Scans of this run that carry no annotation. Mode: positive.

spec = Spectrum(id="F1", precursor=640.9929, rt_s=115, ms2=[(602.022, 999), (603.030, 132), (582.023, 112), (617.971, 79), (518.016, 74), (637.964, 63), (622.027, 62), (542.018, 61), (455.982, 53), (519.010, 50)])

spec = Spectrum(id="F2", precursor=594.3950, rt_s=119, ms2=[(576.389, 999), (255.209, 461), (577.390, 421), (435.278, 141), (273.221, 124), (594.401, 117), (161.129, 114), (149.094, 105), (256.215, 90), (436.287, 76)])

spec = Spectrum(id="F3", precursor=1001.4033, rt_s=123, ms2=[(136.075, 999), (244.090, 230), (133.058, 186), (227.065, 163), (226.120, 156), (137.079, 130), (622.029, 126), (181.099, 109), (223.109, 107), (219.134, 78)])

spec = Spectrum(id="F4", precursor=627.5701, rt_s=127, ms2=[(622.026, 999), (624.035, 908), (361.024, 381), (625.034, 270), (379.037, 232), (287.049, 224), (542.021, 196), (219.017, 190), (362.026, 173), (487.058, 153)])

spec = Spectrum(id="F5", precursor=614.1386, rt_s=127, ms2=[(331.101, 999), (287.056, 735), (361.020, 294), (201.011, 217), (308.025, 215), (379.043, 128), (487.051, 118), (471.086, 110), (219.020, 90), (158.996, 89)])

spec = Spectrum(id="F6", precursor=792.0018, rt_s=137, ms2=[(263.139, 999), (110.071, 618), (264.143, 211), (310.139, 193), (527.741, 159), (311.137, 131), (464.218, 108), (492.222, 104), (443.206, 99), (155.083, 94)])

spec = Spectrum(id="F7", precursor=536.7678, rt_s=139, ms2=[(527.764, 999), (528.265, 523), (112.076, 213), (414.337, 193), (528.768, 186), (415.339, 61), (529.269, 59), (479.138, 57), (145.050, 43), (127.039, 38)])

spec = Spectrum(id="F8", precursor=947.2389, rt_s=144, ms2=[(303.050, 999), (207.065, 720), (507.090, 510), (603.119, 336), (639.139, 318), (621.116, 310), (167.034, 204), (321.094, 190), (304.052, 181), (640.137, 161)])

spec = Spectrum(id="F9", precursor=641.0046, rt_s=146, ms2=[(602.024, 999), (603.024, 287), (518.010, 106), (582.014, 100), (617.969, 72), (339.218, 64), (540.016, 61), (619.968, 60), (583.024, 58), (183.955, 53)])

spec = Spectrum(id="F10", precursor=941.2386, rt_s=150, ms2=[(941.228, 999), (639.193, 568), (641.194, 105), (331.099, 97), (303.045, 90), (640.193, 85), (167.028, 72), (639.121, 62), (622.027, 61), (340.216, 58)])

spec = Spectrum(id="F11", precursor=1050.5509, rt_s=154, ms2=[(1050.546, 999), (1032.536, 317), (1033.543, 140), (622.033, 82), (414.340, 72), (432.348, 71), (145.053, 61), (162.129, 47), (1014.537, 46), (576.392, 43)])

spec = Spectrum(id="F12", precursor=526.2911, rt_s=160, ms2=[(416.353, 999), (255.209, 647), (145.049, 636), (147.115, 556), (479.137, 481), (161.136, 476), (417.356, 351), (457.203, 275), (273.217, 199), (339.213, 199)])

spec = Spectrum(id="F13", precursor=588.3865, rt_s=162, ms2=[(588.388, 999), (558.031, 211), (570.374, 144), (586.057, 101), (559.034, 93), (253.192, 82), (339.222, 71), (571.383, 69), (157.097, 69), (140.106, 57)])

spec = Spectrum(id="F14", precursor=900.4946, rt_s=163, ms2=[(900.497, 999), (414.328, 116), (255.211, 112), (415.342, 80), (142.122, 64), (256.215, 61), (273.214, 54), (163.054, 48), (605.971, 45), (145.048, 44)])

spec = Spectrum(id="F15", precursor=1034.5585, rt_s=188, ms2=[(1034.551, 999), (1032.538, 71), (416.352, 57), (578.405, 22), (398.340, 17), (273.222, 15), (417.353, 13), (145.048, 11), (163.060, 10), (414.334, 10)])

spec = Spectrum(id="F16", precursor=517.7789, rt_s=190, ms2=[(416.351, 999), (417.355, 278), (255.210, 152), (145.049, 97), (161.132, 79), (273.220, 75), (97.028, 58), (127.039, 56), (115.039, 47), (398.340, 44)])

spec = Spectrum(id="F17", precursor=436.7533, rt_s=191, ms2=[(416.352, 999), (417.354, 298), (161.132, 136), (273.222, 120), (255.211, 119), (398.340, 80), (418.359, 55), (97.028, 52), (145.048, 38), (256.211, 32)])

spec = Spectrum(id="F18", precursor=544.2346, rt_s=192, ms2=[(416.351, 999), (275.992, 377), (417.355, 221), (378.023, 161), (255.211, 150), (277.001, 128), (398.343, 122), (287.991, 107), (289.000, 93), (215.974, 91)])

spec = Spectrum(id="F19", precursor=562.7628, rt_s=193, ms2=[(416.352, 999), (363.057, 525), (237.027, 341), (417.357, 289), (345.051, 252), (528.773, 229), (255.209, 222), (219.019, 199), (201.009, 195), (381.067, 182)])

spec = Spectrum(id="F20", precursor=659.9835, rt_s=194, ms2=[(325.105, 999), (351.084, 514), (380.112, 422), (326.109, 296), (307.100, 288), (602.017, 226), (352.085, 179), (201.052, 158), (308.098, 151), (460.167, 149)])

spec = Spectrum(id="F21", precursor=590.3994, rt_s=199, ms2=[(343.165, 999), (344.172, 633), (590.401, 397), (468.245, 88), (345.175, 83), (177.056, 48), (216.125, 45), (572.382, 42), (311.181, 35), (335.183, 35)])

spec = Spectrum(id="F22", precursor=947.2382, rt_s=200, ms2=[(639.138, 999), (640.135, 465), (207.063, 334), (301.036, 291), (621.122, 203), (479.099, 165), (485.072, 150), (622.128, 131), (251.096, 126), (353.029, 112)])

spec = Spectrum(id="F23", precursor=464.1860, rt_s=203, ms2=[(203.071, 999), (288.158, 622), (137.061, 213), (204.074, 172), (289.165, 122), (256.070, 65), (141.099, 48), (290.162, 48), (177.052, 48), (242.970, 44)])

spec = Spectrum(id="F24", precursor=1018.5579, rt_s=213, ms2=[(1018.560, 999), (416.350, 181), (145.048, 56), (622.027, 49), (417.332, 46), (137.059, 44), (399.354, 43), (99.042, 41), (255.215, 39), (736.533, 39)])

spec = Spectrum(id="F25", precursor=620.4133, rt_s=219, ms2=[(540.006, 999), (477.989, 372), (558.017, 306), (393.971, 215), (475.993, 201), (455.988, 181), (415.972, 120), (413.978, 116), (331.954, 100), (351.960, 85)])

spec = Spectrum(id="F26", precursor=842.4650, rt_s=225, ms2=[(842.468, 999), (421.046, 55), (533.116, 53), (622.037, 51), (153.113, 50), (191.100, 49), (840.457, 49), (518.652, 49), (496.927, 48)])

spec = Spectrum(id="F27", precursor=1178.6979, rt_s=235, ms2=[(274.092, 999), (204.087, 616), (186.077, 463), (292.101, 331), (217.082, 325), (126.057, 198), (144.066, 178), (167.034, 161), (138.055, 141), (205.096, 112)])

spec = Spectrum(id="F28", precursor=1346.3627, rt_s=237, ms2=[(274.092, 999), (204.087, 564), (186.078, 421), (292.103, 269), (126.054, 170), (217.084, 160), (275.096, 148), (189.085, 122), (197.043, 118), (144.066, 117)])

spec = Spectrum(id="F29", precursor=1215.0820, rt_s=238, ms2=[(274.092, 999), (204.086, 324), (292.103, 298), (186.075, 236), (217.081, 204), (275.095, 162), (126.055, 137), (167.033, 131), (197.044, 125), (138.053, 111)])

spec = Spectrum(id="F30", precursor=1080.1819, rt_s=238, ms2=[(274.092, 999), (292.102, 459), (204.086, 370), (189.089, 256), (275.098, 232), (186.075, 225), (197.046, 214), (217.083, 204), (256.086, 157), (232.084, 130)])

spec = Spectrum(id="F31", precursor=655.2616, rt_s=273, ms2=[(177.054, 999), (145.027, 229), (178.056, 105), (462.195, 59), (299.125, 57), (316.150, 51), (201.055, 49), (488.160, 41), (492.198, 39), (337.212, 39)])

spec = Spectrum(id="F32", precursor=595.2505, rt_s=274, ms2=[(295.095, 999), (147.043, 264), (296.101, 245), (321.074, 235), (277.089, 183), (293.083, 177), (267.098, 139), (432.168, 138), (235.077, 91), (322.074, 90)])

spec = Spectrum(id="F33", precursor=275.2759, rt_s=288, ms2=[(256.263, 999), (275.277, 943), (106.087, 655), (201.925, 297), (230.251, 297), (257.257, 188), (184.070, 180), (211.925, 165), (125.001, 140), (107.082, 136)])

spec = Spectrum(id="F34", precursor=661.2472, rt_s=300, ms2=[(619.240, 999), (620.246, 456), (559.215, 272), (621.245, 241), (661.255, 229), (587.218, 75), (588.207, 75), (472.176, 57), (560.231, 57), (622.250, 48)])

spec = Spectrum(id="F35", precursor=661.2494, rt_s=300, ms2=[(619.240, 999), (620.240, 432), (559.220, 277), (661.250, 240), (621.244, 238), (560.222, 123), (587.216, 77), (561.219, 71), (622.244, 64), (588.231, 50)])

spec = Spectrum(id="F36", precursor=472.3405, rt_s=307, ms2=[(271.207, 999), (412.318, 922), (161.134, 347), (272.208, 227), (413.322, 192), (394.312, 161), (383.294, 143), (454.328, 136), (149.101, 129), (163.110, 105)])

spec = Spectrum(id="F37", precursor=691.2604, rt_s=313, ms2=[(691.259, 999), (660.238, 261), (673.256, 155), (513.177, 145), (659.231, 138), (661.238, 105), (674.253, 88), (601.223, 87), (529.151, 79), (471.106, 78)])

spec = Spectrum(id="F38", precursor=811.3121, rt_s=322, ms2=[(425.135, 999), (409.162, 345), (426.137, 195), (427.134, 124), (410.168, 84), (425.079, 84), (425.213, 68), (209.076, 58), (120.079, 53), (595.315, 49)])

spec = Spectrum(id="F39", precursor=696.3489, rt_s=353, ms2=[(537.304, 999), (358.165, 858), (358.667, 488), (261.221, 351), (277.138, 331), (335.256, 162), (243.208, 119), (538.318, 116), (353.268, 113), (365.108, 108)])

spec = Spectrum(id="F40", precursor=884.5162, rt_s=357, ms2=[(398.241, 999), (399.245, 212), (509.269, 138), (293.053, 33), (510.270, 32), (622.047, 32)])

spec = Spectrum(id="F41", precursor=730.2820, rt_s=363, ms2=[(333.151, 999), (334.154, 194), (331.156, 115), (406.176, 103), (332.143, 96), (407.185, 93), (335.260, 56), (376.167, 40)])

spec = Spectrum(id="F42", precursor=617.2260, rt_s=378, ms2=[(617.230, 999), (283.019, 556), (282.980, 420), (300.992, 402), (317.179, 339), (337.270, 203), (264.969, 148), (540.013, 111), (335.187, 106), (391.214, 85)])

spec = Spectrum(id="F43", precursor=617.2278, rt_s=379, ms2=[(617.231, 999), (282.979, 334), (300.991, 277), (317.176, 241), (264.969, 199), (335.186, 161), (283.019, 151), (318.182, 95), (182.996, 80), (337.273, 79)])

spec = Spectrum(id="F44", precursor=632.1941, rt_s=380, ms2=[(333.151, 999), (371.979, 381), (334.157, 276), (335.255, 272), (372.988, 207), (332.143, 199), (331.135, 167), (407.184, 144), (363.249, 139), (205.987, 133)])

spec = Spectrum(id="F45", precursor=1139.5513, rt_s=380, ms2=[(561.271, 999), (562.276, 245), (335.259, 169), (261.217, 64), (617.239, 54), (243.207, 49), (481.248, 49), (191.000, 46), (563.257, 44), (562.207, 41)])

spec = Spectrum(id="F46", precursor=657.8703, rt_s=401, ms2=[(313.273, 999), (239.238, 901), (314.279, 387), (257.249, 208), (240.237, 130), (347.167, 116), (622.022, 108), (331.285, 104), (315.278, 77), (258.250, 74)])

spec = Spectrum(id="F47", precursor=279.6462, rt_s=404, ms2=[(184.072, 999), (125.000, 940), (136.932, 529), (240.097, 484), (162.945, 367), (198.970, 354), (172.953, 342), (104.107, 311), (190.962, 303), (154.940, 275)])

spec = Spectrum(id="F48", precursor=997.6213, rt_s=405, ms2=[(184.074, 999), (520.341, 337), (521.343, 123), (185.075, 79), (104.106, 39), (542.334, 35)])

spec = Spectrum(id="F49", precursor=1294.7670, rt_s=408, ms2=[(1294.766, 999), (416.351, 138), (255.209, 105), (838.616, 66), (261.220, 63), (398.345, 55), (423.276, 37), (273.224, 37), (417.355, 36), (399.350, 35)])

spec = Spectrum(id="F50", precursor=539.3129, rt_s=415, ms2=[(483.248, 999), (104.107, 474), (337.273, 205), (146.982, 171), (502.327, 140), (473.195, 120), (337.205, 111), (184.072, 100), (484.254, 56), (319.195, 46)])

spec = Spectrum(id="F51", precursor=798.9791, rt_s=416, ms2=[(104.107, 999), (483.244, 335), (542.320, 283), (184.072, 221), (502.324, 172), (473.196, 117), (520.340, 112), (539.817, 80), (337.274, 76), (484.245, 76)])

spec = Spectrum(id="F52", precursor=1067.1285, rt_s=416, ms2=[(520.340, 999), (184.073, 578), (544.341, 425), (521.341, 366), (104.107, 316), (543.326, 175), (542.322, 171), (545.339, 145), (483.247, 102), (1063.657, 73)])

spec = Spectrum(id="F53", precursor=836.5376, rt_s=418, ms2=[(483.248, 999), (542.320, 961), (104.107, 431), (543.325, 332), (484.249, 176), (184.072, 69), (544.328, 67), (146.983, 49), (520.343, 47), (337.274, 37)])

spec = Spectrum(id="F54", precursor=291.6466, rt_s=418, ms2=[(184.073, 999), (216.978, 628), (104.107, 543), (136.932, 392), (162.947, 306), (112.992, 305), (190.962, 302), (228.979, 276), (192.957, 251), (198.967, 245)])

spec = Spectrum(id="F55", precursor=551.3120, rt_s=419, ms2=[(184.073, 999), (104.106, 827), (317.184, 243), (526.329, 230), (240.098, 229), (343.195, 224), (502.324, 184), (293.057, 121), (335.189, 115), (479.190, 100)])

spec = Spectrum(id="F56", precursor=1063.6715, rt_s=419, ms2=[(520.339, 999), (544.338, 853), (104.107, 497), (184.073, 446), (545.341, 298), (521.345, 172), (1063.667, 123), (546.349, 94), (542.316, 82), (522.347, 61)])

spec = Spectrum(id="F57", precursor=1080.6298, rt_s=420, ms2=[(566.323, 999), (507.246, 457), (333.152, 324), (567.328, 229), (406.181, 179), (104.106, 161), (508.247, 132), (568.335, 130), (537.303, 49), (332.140, 48)])

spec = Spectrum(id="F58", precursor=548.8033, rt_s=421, ms2=[(184.074, 999), (104.106, 284), (185.077, 210), (317.178, 105), (186.078, 100), (177.010, 70), (125.002, 56), (199.028, 47), (219.023, 45), (293.057, 45)])

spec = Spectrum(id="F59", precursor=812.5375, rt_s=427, ms2=[(518.321, 999), (459.248, 950), (146.980, 570), (184.072, 322), (313.272, 316), (519.328, 246), (460.245, 194), (104.106, 135), (314.280, 68), (86.098, 55)])

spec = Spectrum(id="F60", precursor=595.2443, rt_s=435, ms2=[(595.246, 999), (282.980, 523), (300.990, 493), (313.206, 202), (264.969, 200), (201.007, 159), (331.216, 123), (369.229, 102), (375.025, 101), (246.967, 97)])

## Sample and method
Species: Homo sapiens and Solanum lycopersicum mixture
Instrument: maXis
Preparation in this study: Extraction in 70/30 MeOH/water, Oasis HLB SPE, resuspension with amitriptyline internal standard. UHPLC on Kinetex C18 or C18 polar columns, Maxis II qTOF, positive mode, triplicate injections.
This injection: material: mixture of human serum (NIST SRM 1950), human fecal extracts and tomato seedling extract; serum percent: 50; extract: 70/30 methanol/water, SPE Oasis HLB
Title: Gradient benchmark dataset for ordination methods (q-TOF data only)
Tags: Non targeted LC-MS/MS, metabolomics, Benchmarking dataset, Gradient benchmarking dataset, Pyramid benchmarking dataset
